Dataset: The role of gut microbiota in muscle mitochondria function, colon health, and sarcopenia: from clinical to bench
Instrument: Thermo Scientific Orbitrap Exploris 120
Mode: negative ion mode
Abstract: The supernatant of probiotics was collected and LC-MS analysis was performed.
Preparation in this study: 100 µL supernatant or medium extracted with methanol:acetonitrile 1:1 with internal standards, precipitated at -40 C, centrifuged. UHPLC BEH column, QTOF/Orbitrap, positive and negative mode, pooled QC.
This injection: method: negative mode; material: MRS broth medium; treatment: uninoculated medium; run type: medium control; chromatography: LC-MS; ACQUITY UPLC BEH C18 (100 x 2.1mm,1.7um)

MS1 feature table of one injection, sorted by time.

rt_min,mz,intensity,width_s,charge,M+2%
2.69,560.3,4.4e5,3,1,-
2.69,276.1,3.5e5,3,-,-
2.69,636.3,2.8e5,3,-,-
2.69,200.1,1.9e5,2,-,-
2.70,153.0,1.2e6,5,-,-
2.70,373.2,6.4e5,5,-,-
2.70,364.3,2.1e5,4,-,-
2.70,498.3,1.7e5,3,-,-
2.71,277.1,9.8e5,3,-,-
2.71,546.3,8.5e5,3,-,-
2.71,250.1,7.5e5,3,-,-
2.71,340.1,5.4e5,3,-,-
2.71,438.2,4.9e5,7,-,-
2.71,435.2,4.5e5,3,-,-
2.71,516.3,3.7e5,9,-,-
2.71,468.2,3.4e5,4,-,-
2.71,156.1,3.3e5,3,-,-
2.71,364.1,2.6e5,3,-,-
2.71,293.2,2.0e5,3,-,-
2.71,688.4,1.6e5,4,-,-
2.71,91.0,1.2e5,4,-,-
2.72,278.1,1.1e6,4,-,-
2.72,369.2,9.2e5,9,1,-
2.73,247.1,1.1e6,3,-,-
2.73,246.1,2.9e5,5,-,-
2.73,109.0,7.5e4,3,-,-
2.77,268.2,7.9e5,3,-,-
2.77,332.1,7.3e5,5,1,-
2.77,423.2,6.7e5,3,-,-
2.77,338.1,5.9e5,4,-,-
2.77,247.2,4.7e5,3,-,-
2.77,260.1,4.5e5,3,-,-
2.77,414.2,4.4e5,10,-,-
2.77,559.3,3.0e5,3,-,-
2.77,515.3,2.7e5,6,-,-
2.77,429.2,2.4e5,5,-,-
2.77,117.0,2.3e5,7,-,-
2.77,599.3,1.1e5,5,-,-
2.77,297.2,1.0e5,5,-,-
2.78,298.1,1.6e6,3,-,-
